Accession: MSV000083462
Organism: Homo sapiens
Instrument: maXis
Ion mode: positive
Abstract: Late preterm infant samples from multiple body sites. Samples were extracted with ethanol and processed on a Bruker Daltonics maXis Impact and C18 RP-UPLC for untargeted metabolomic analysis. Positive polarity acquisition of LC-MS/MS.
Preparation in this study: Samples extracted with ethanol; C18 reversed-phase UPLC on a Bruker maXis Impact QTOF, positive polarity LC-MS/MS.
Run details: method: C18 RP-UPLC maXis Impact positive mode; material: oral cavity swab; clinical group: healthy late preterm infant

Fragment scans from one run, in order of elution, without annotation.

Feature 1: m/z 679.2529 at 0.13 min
365.1364 (999), 337.1052 (481), 366.1413 (215), 338.1086 (110)

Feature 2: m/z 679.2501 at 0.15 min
365.1376 (999), 337.1053 (471), 366.1396 (243), 338.1099 (109)

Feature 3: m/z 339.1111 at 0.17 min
337.1046 (999), 105.0333 (374), 163.0767 (224), 215.0243 (101), 339.1155 (60), 337.0502 (40)

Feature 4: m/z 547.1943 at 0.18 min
337.1049 (999), 338.1087 (228), 233.0776 (143), 339.1109 (36)

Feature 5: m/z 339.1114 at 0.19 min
337.1041 (999), 105.0342 (249), 163.0762 (232), 215.0202 (49), 149.0598 (48), 337.0139 (36)

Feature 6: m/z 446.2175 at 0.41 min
132.1022 (999), 86.0963 (563), 149.0602 (163), 133.1046 (90), 279.0378 (38), 362.0968 (35), 272.0675 (34), 200.0450 (31), 147.1140 (31)

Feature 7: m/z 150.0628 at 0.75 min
105.0339 (999), 95.0489 (406), 77.0385 (236), 106.0369 (101), 96.0529 (34)

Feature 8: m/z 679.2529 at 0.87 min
365.1358 (999), 337.1058 (444), 366.1393 (181), 338.1097 (96)

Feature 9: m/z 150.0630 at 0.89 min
105.0347 (999), 95.0490 (354), 77.0377 (191), 106.0384 (88), 99.0032 (42)

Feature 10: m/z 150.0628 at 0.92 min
105.0343 (999), 95.0489 (315), 77.0380 (259), 106.0434 (66), 96.0532 (35)

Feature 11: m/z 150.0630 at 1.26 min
105.0354 (999), 95.0488 (357), 77.0382 (186), 106.0364 (145), 150.0613 (31)

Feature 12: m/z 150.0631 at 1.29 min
105.0343 (999), 95.0490 (296), 77.0379 (254), 106.0384 (84), 78.0407 (34)

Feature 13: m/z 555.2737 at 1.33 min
309.1804 (999), 339.1918 (272), 182.1190 (225), 310.1838 (220), 375.2137 (210), 150.0901 (205), 357.2021 (200), 307.1658 (163), 231.1707 (155), 216.1224 (147), 337.1044 (108), 519.2554 (91), 340.1971 (90), 210.1127 (67), 159.0887 (59), 311.1946 (59), 338.1124 (58), 263.1736 (52)

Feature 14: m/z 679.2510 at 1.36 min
365.1351 (999), 337.1048 (487), 366.1394 (214), 338.1075 (97)

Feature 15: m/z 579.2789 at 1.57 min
219.0789 (999), 272.1610 (994), 201.1238 (770), 173.1281 (728), 308.1277 (566), 138.0538 (392), 290.1161 (347), 202.0520 (339), 379.1630 (315), 419.1972 (310), 337.1055 (290), 315.1662 (254), 515.2823 (217), 273.1633 (204), 244.1292 (195), 191.0849 (194), 420.1978 (174), 366.1382 (166)

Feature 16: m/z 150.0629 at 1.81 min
105.0347 (999), 95.0491 (389), 77.0384 (221), 106.0387 (101)

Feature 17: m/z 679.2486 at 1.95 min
365.1344 (999), 337.1046 (517), 366.1393 (221), 338.1053 (91)

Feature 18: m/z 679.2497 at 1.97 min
365.1348 (999), 337.1041 (452), 366.1389 (234), 338.1092 (109), 367.1422 (45)

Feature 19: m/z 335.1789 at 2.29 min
149.0595 (999), 150.0629 (420), 105.0330 (239), 167.0698 (215), 244.1639 (183), 240.1698 (168), 137.0592 (139), 127.0866 (106), 106.0360 (106), 268.1644 (104), 70.0641 (58), 84.0805 (49), 110.0691 (48), 191.0867 (46), 86.0975 (42), 151.0637 (40), 175.1201 (39), 219.0807 (39)

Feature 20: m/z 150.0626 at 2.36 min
105.0347 (999), 95.0492 (307), 77.0387 (225), 106.0380 (103), 123.0812 (36), 150.0608 (33)

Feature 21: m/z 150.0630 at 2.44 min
105.0344 (999), 95.0477 (236), 77.0383 (186), 106.0359 (54)

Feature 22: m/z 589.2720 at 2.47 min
229.1547 (999), 200.1025 (414), 269.1249 (400), 340.1592 (251), 287.1361 (238), 466.2222 (175), 310.1758 (155), 230.1558 (135), 183.0749 (133), 263.1753 (127), 147.1134 (121), 466.7262 (109), 129.1023 (107), 251.1229 (103), 136.0759 (102), 358.1702 (100), 252.0974 (99), 130.0849 (90)

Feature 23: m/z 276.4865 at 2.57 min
124.0864 (999), 108.0440 (646), 204.0434 (609), 156.0115 (506), 92.0491 (313), 213.1124 (177), 110.0694 (96), 186.0339 (95), 122.0701 (90), 120.0797 (54), 125.0698 (44), 93.0548 (40), 205.0446 (40), 95.0602 (38), 86.0966 (37), 125.0889 (35), 109.0469 (34)

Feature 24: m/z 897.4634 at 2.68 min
681.3799 (999), 335.1961 (456), 434.2634 (403), 682.3830 (390), 248.1239 (383), 651.3693 (380), 663.3701 (259), 307.2001 (249), 404.2543 (202), 897.4639 (199), 305.1848 (184), 535.3112 (179), 347.1920 (178), 317.1847 (159), 879.4532 (153), 652.3729 (130), 147.0759 (115), 277.1898 (114)

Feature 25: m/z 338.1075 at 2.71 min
180.0764 (999), 110.0710 (918), 338.1075 (327), 86.0978 (195), 175.1188 (152), 181.0797 (145), 208.0668 (124), 134.0681 (108), 143.1179 (87), 129.1001 (81), 191.0834 (74), 132.0818 (71), 91.0535 (70), 128.1056 (67), 244.1668 (67)

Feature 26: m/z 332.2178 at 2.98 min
149.0592 (999), 105.0331 (260), 173.1283 (220), 86.0954 (119), 150.0638 (85), 172.1322 (79), 128.1061 (41)

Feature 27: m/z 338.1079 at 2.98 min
338.1080 (999), 175.1195 (503), 120.0820 (478), 110.0698 (477), 70.0642 (402), 125.1074 (402), 86.0951 (355), 157.1326 (303), 306.2540 (261), 143.1185 (256), 72.0808 (212), 288.2007 (205), 223.1601 (199), 231.0555 (194), 175.0756 (189), 129.1023 (169), 128.1053 (168), 166.0868 (166)

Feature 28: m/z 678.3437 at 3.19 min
217.1177 (999), 365.1355 (616), 120.0800 (435), 337.1047 (312), 462.2344 (278), 330.1804 (235), 678.3434 (220), 331.1604 (204), 262.1186 (147), 201.1215 (140), 297.1086 (133), 366.1371 (130), 218.1203 (103), 349.1518 (101), 183.1120 (100), 314.1361 (95), 417.2127 (93), 173.1277 (82)

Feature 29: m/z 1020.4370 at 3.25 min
804.3538 (999), 805.3573 (464), 786.3431 (381), 437.2006 (355), 774.3412 (343), 368.1626 (223), 1002.4302 (220), 605.2708 (208), 407.1909 (207), 623.2790 (174), 775.3456 (173), 1020.4416 (159), 787.3491 (151), 279.1340 (145), 419.1914 (141), 1003.4366 (130), 577.2785 (129), 806.3596 (127)

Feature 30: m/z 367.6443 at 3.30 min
173.1282 (999), 86.0963 (298), 136.0752 (272), 130.0647 (249), 120.0803 (208), 174.1311 (112), 301.1162 (108), 166.0857 (97), 128.1064 (89), 170.0617 (64), 340.1281 (63), 91.0534 (47), 201.1229 (41), 283.1076 (39), 87.0561 (37), 262.1087 (35), 107.0481 (32), 119.0471 (32)

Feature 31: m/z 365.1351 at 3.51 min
365.1384 (999), 363.1762 (237), 245.0710 (233), 349.1966 (226), 105.0314 (215), 263.0771 (156), 110.0716 (148), 149.0589 (120), 271.0922 (110), 211.0939 (103), 285.0584 (98), 154.1209 (87), 120.0799 (87), 309.1662 (85), 137.0589 (81), 349.1613 (79), 164.1078 (73), 215.0266 (73)

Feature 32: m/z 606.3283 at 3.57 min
263.0797 (999), 415.1632 (945), 245.0695 (378), 416.1656 (291), 86.0962 (216), 264.0830 (102), 227.0591 (92), 603.2067 (83), 265.1395 (69), 337.1033 (66), 433.1749 (65), 245.1851 (61), 365.1350 (61), 281.0937 (60), 399.1503 (60), 417.1652 (60), 291.1198 (56), 132.1006 (52)

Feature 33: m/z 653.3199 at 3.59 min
337.1040 (999), 338.1077 (194), 147.0760 (171), 258.1087 (119), 130.0492 (108), 120.0804 (87), 241.0823 (85), 327.1647 (48), 276.1188 (45), 86.0951 (44), 309.1568 (40), 330.1788 (39), 201.1229 (38), 262.1190 (37), 102.0543 (34), 240.0980 (33), 173.1279 (33), 462.2349 (31)

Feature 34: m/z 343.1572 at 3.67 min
163.0754 (999), 105.0330 (861), 86.0966 (176), 341.1545 (143), 181.0487 (134), 164.0779 (122), 251.1330 (97), 106.0372 (95), 298.1058 (89), 187.0400 (76), 319.1588 (61), 205.0507 (60), 259.0223 (54), 259.0971 (52), 162.0671 (50), 165.0895 (50), 277.0334 (48), 153.0538 (48)

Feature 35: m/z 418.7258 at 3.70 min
149.0593 (999), 105.0331 (245), 211.0960 (188), 110.0704 (71), 150.0626 (62), 175.1181 (47), 269.1056 (43)

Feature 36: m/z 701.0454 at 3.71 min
136.0756 (999), 235.1433 (751), 129.1009 (421), 263.1379 (414), 358.1625 (331), 229.1185 (325), 181.0487 (312), 259.0935 (307), 201.1239 (268), 698.3669 (222), 242.1856 (205), 86.0945 (195), 72.0813 (193), 236.1511 (175), 173.1312 (171), 120.0793 (156), 699.3703 (149), 159.0943 (133)

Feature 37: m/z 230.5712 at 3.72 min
105.0335 (999), 215.0224 (671), 149.0592 (507), 197.0120 (495), 179.0006 (279), 160.9898 (117), 95.0488 (110), 106.0367 (90), 150.0623 (89), 77.0387 (77), 216.0246 (56), 163.0273 (50), 198.0151 (34), 145.0166 (32), 181.0384 (32)

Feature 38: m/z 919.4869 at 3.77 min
919.4868 (999), 458.2603 (866), 459.2628 (201), 462.2336 (151), 788.3923 (143), 327.1669 (133), 572.3023 (122), 260.1603 (104), 660.3336 (93), 440.2493 (89), 441.2346 (83), 309.1541 (79), 789.3929 (74), 262.1192 (68), 330.1814 (67), 243.1338 (60), 771.3745 (59), 902.4646 (58)

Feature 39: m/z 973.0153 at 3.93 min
263.1388 (999), 973.0162 (891), 850.4253 (654), 235.1441 (651), 850.9258 (591), 245.1857 (590), 362.2071 (341), 733.3754 (340), 851.4281 (331), 907.4681 (329), 86.0961 (328), 906.9669 (320), 729.3621 (282), 620.2912 (277), 136.0755 (243), 729.8621 (231), 243.1340 (212), 907.9693 (186)

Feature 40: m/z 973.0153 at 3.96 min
263.1389 (999), 973.0159 (660), 235.1439 (644), 245.1860 (525), 850.4248 (496), 850.9264 (461), 86.0962 (331), 362.2073 (306), 733.3751 (303), 620.2916 (275), 729.3624 (270), 851.4291 (261), 907.4686 (247), 136.0754 (241), 906.9648 (239), 243.1339 (207), 729.8628 (196), 358.1599 (185)

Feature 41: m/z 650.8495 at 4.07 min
337.1039 (999), 230.1132 (531), 201.1225 (231), 338.1077 (197), 300.1917 (150), 337.2234 (145), 173.1281 (126), 365.2173 (111), 231.1147 (82), 213.0878 (79), 183.1491 (77), 155.0821 (72), 70.0651 (55), 594.3216 (54), 609.3346 (47), 245.1279 (47), 136.0755 (46), 217.1345 (39)

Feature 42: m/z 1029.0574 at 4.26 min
263.1371 (999), 850.4223 (971), 245.1861 (862), 850.9271 (749), 235.1432 (726), 86.0958 (595), 1029.0592 (551), 907.4683 (488), 906.9673 (471), 851.4258 (466), 362.2073 (371), 733.3740 (363), 227.1757 (336), 620.2943 (298), 729.3605 (275), 907.9664 (271), 243.1325 (260), 358.2700 (258)

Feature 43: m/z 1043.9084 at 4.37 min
722.8804 (999), 723.3788 (900), 653.3603 (739), 723.8790 (478), 1032.6079 (323), 453.2449 (271), 654.3622 (270), 635.3503 (193), 1033.6106 (193), 638.3489 (187), 340.1614 (184), 933.5366 (181), 296.1955 (160), 724.3836 (155), 862.4298 (127), 197.1294 (112), 834.4683 (108), 690.8805 (100)

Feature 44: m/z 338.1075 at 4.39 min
336.1874 (999), 291.1132 (943), 338.1068 (900), 273.0984 (852), 180.1012 (791), 167.0696 (662), 195.0932 (505), 93.0693 (366), 138.0552 (358), 255.0897 (326), 335.1850 (299), 217.0739 (289), 135.0814 (262), 215.0178 (240), 149.0920 (232), 163.1084 (232), 212.1204 (230), 177.1292 (214)

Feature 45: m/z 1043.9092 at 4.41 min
722.8773 (999), 653.3600 (813), 723.3794 (675), 723.8796 (464), 1041.5660 (381), 453.2469 (347), 654.3608 (253), 340.1593 (223), 1033.5944 (188), 1032.6125 (181), 724.3837 (172), 636.3306 (162), 635.3499 (151), 834.4767 (148), 638.3478 (140), 933.5427 (115), 425.2621 (112), 296.1964 (106)

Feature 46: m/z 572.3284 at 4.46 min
337.1047 (999), 248.1241 (637), 147.0764 (518), 261.1105 (372), 130.0492 (218), 325.2126 (172), 231.0962 (115), 72.0808 (115), 230.1138 (114), 338.1081 (97), 198.1503 (94), 170.0440 (93), 365.1332 (90), 213.0873 (89), 249.1263 (74), 554.3197 (65), 426.2624 (57), 333.1695 (50)

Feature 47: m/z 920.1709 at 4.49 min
491.2162 (999), 653.3596 (798), 583.3242 (711), 166.0543 (472), 265.1212 (422), 453.2443 (372), 340.1617 (337), 654.3636 (290), 638.3514 (284), 492.2219 (277), 635.3505 (258), 584.3254 (257), 455.2615 (248), 326.1702 (245), 227.1026 (230), 226.1183 (216), 342.1784 (211), 296.1968 (193)

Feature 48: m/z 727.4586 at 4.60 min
353.2795 (999), 381.2731 (608), 240.1957 (475), 480.3427 (374), 727.4583 (197), 354.2813 (168), 382.2776 (155), 248.1236 (123), 481.3438 (110), 147.0770 (103), 725.4158 (102), 347.1884 (95), 581.3917 (76), 241.2019 (64), 709.4443 (51), 582.3897 (46), 231.0969 (39), 482.3522 (36)

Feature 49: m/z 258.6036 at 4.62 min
105.0334 (999), 215.0224 (729), 163.0753 (555), 197.0122 (440), 179.0023 (261), 160.9911 (123), 106.0369 (122), 216.0250 (65), 164.0784 (65), 198.0155 (65), 191.0597 (44), 233.0341 (35), 131.0014 (32)

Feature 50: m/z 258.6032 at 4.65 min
105.0333 (999), 215.0216 (427), 163.0752 (349), 197.0112 (266), 179.0015 (143), 106.0359 (123), 160.9900 (61), 95.0477 (47), 164.0795 (43), 216.0266 (41), 233.0362 (35), 130.9998 (32)

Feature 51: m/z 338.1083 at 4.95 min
338.1075 (999), 318.2437 (830), 336.2534 (803), 215.0231 (608), 247.0886 (456), 285.0968 (384), 149.0547 (381), 319.2359 (371), 105.0701 (345), 336.1863 (325), 179.1066 (316), 105.0350 (312), 121.0988 (309), 177.0939 (306), 178.1227 (306), 133.0991 (303), 121.0658 (299), 259.1660 (299)

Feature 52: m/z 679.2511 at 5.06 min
365.1360 (999), 337.1036 (491), 366.1401 (241), 353.2282 (117), 351.2140 (111), 338.1071 (104), 387.2091 (69), 385.1889 (66), 349.1992 (58), 367.1783 (50), 369.1539 (40), 365.1955 (37), 351.1805 (35), 677.4070 (34), 335.1836 (32)

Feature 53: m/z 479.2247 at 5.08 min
479.2251 (999), 477.2819 (271), 477.3227 (116), 133.0983 (70), 125.0947 (64), 123.0422 (59), 477.2078 (55), 227.1290 (52), 107.0859 (50), 109.0663 (50), 249.1488 (50), 476.2755 (48), 135.0818 (46), 147.0815 (46), 191.1057 (46), 165.1277 (45), 249.1120 (45)

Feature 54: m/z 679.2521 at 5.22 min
365.1357 (999), 337.1049 (476), 366.1376 (207), 338.1072 (111), 353.1013 (102), 365.1948 (46), 349.1984 (43), 677.4011 (43), 351.2154 (31)

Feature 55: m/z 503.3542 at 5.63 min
503.3540 (999), 501.3329 (77), 194.1138 (37), 501.2484 (27), 131.0871 (24), 227.1274 (22), 191.1055 (21), 273.1037 (21), 149.0995 (20), 91.0554 (18), 155.1059 (18), 167.1085 (17), 265.1435 (17), 105.0321 (16), 81.0709 (16), 163.1143 (16), 399.1534 (16)

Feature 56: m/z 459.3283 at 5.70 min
459.3290 (999), 457.3159 (155), 105.0322 (23), 457.2212 (23), 133.1036 (21), 125.0954 (21), 154.1586 (21), 399.1518 (20), 149.0583 (19), 189.1137 (19), 233.1494 (17), 441.3299 (17), 277.2140 (16)

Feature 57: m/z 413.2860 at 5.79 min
119.0850 (999), 413.2866 (800), 135.0801 (104), 149.0584 (99), 125.0938 (83), 120.0870 (79), 107.0843 (78), 145.1002 (78), 159.1139 (70), 229.0744 (60), 405.2561 (57), 277.0968 (54)

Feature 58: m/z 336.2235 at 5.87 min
336.2214 (999), 105.0336 (547), 149.0589 (539), 215.0253 (446), 294.2434 (374), 150.0622 (309), 197.0122 (273), 67.0541 (243), 247.0834 (241), 217.0742 (226), 151.1101 (224), 296.2644 (209), 131.0821 (197), 267.0563 (197), 177.1182 (182), 91.0545 (178), 275.1989 (175), 152.1442 (173)

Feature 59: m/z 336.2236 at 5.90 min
215.0232 (999), 105.0310 (980), 336.2254 (922), 149.0595 (754), 197.0121 (521), 150.0639 (517), 121.0998 (467), 89.0225 (452), 229.0725 (414), 294.2419 (410), 95.0499 (387), 105.0705 (387), 247.0809 (375), 95.0830 (371), 285.0648 (367), 195.0977 (337), 139.1103 (322), 106.0390 (302)

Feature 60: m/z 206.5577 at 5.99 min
105.0343 (999), 197.0128 (768), 179.0015 (432), 95.0495 (285), 77.0383 (157), 150.9846 (156), 160.9912 (133), 106.0379 (107), 117.0021 (75), 202.0158 (60), 168.9942 (54), 198.0163 (41)

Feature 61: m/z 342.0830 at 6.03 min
105.0335 (999), 149.0596 (650), 283.0273 (194), 239.0007 (188), 150.9840 (157), 212.9847 (154), 163.0762 (127), 195.0103 (100), 168.9942 (87), 230.9950 (69), 106.0369 (68), 150.0627 (56), 265.0146 (52), 194.9747 (47), 176.9991 (42), 95.0491 (41), 257.0104 (38), 220.9887 (37)

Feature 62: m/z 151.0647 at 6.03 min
105.0349 (999), 95.0489 (342), 77.0386 (253), 149.0599 (174), 106.0381 (156), 96.0521 (42)

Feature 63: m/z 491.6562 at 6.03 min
334.0973 (999), 149.0599 (615), 105.0333 (400), 475.1071 (284), 335.1001 (127), 371.0809 (119), 215.0229 (108), 285.0651 (88), 389.0911 (85), 476.1108 (85), 197.0125 (69), 150.0636 (68), 267.0547 (64), 184.0735 (49), 179.0020 (40), 106.0369 (34), 345.0652 (32)

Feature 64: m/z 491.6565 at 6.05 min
334.0973 (999), 149.0598 (628), 105.0334 (401), 475.1075 (293), 371.0810 (125), 335.0996 (118), 215.0231 (105), 285.0648 (95), 389.0914 (92), 476.1108 (79), 197.0125 (73), 267.0543 (64), 150.0631 (62), 106.0366 (37), 179.0022 (37), 345.0646 (35), 273.0785 (30)

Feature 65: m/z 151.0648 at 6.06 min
105.0350 (999), 95.0489 (382), 77.0386 (287), 149.0599 (179), 106.0383 (156), 96.0523 (42)

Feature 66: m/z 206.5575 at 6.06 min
105.0340 (999), 197.0127 (960), 179.0022 (498), 77.0375 (182), 160.9933 (150), 95.0493 (131), 150.9852 (129), 198.0151 (108), 106.0387 (69), 117.0011 (54), 168.9942 (49), 184.0028 (47)

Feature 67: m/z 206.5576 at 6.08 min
105.0344 (999), 197.0130 (699), 179.0014 (373), 95.0488 (241), 160.9914 (172), 77.0381 (125), 106.0376 (66), 150.9835 (61), 116.9997 (56), 56.9658 (36), 168.9936 (32)

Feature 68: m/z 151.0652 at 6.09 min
105.0350 (999), 95.0489 (326), 77.0385 (275), 149.0597 (177), 106.0381 (147), 96.0525 (41), 78.0416 (32)

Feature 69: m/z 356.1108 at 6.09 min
149.0600 (999), 105.0333 (547), 119.0486 (179), 215.0229 (135), 197.0156 (85), 285.0625 (55), 291.2355 (42), 311.0810 (41), 319.2274 (38), 95.0499 (37), 163.0742 (36), 209.1572 (36), 106.0363 (30)

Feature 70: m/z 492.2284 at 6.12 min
334.0970 (999), 149.0598 (748), 184.0734 (554), 105.0333 (471), 475.1066 (267), 373.2267 (210), 104.1069 (129), 371.0805 (121), 355.2161 (112), 285.0654 (111), 215.0237 (107), 335.0977 (101), 389.0921 (94), 267.0544 (93), 326.1641 (87), 150.0626 (68), 197.0134 (65), 476.1074 (64)

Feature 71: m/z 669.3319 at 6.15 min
373.2270 (999), 391.2363 (321), 371.2114 (300), 374.2305 (188), 669.3307 (164), 355.2164 (141), 353.2009 (75), 667.3063 (72), 389.2208 (68), 372.2150 (59), 392.2413 (54), 353.0782 (53), 261.0998 (44), 337.1059 (44), 247.0851 (40), 369.1952 (39), 356.2220 (35)

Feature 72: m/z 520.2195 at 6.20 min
184.0738 (999), 149.0599 (340), 185.0773 (54), 105.0338 (44), 124.9997 (38), 150.0625 (35)

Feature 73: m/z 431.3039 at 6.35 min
112.0284 (999), 203.1122 (673), 223.0493 (635), 294.1976 (346), 275.1536 (319), 149.0127 (297), 349.1900 (282), 331.1803 (272), 121.0336 (258), 131.0015 (195), 167.0242 (187), 293.1649 (130), 294.6987 (106), 257.1434 (86), 183.1744 (83), 224.0522 (67), 95.0852 (60), 276.1550 (48)

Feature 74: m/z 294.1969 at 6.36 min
275.1532 (999), 149.0127 (892), 131.0012 (648), 112.0284 (583), 223.0495 (441), 167.0230 (371), 257.1423 (240), 93.0204 (199), 121.0340 (142), 276.1570 (126), 99.0206 (112), 112.9913 (97), 165.1282 (81), 239.1313 (74), 95.0849 (55), 81.0714 (44), 98.9751 (44), 83.0847 (40)
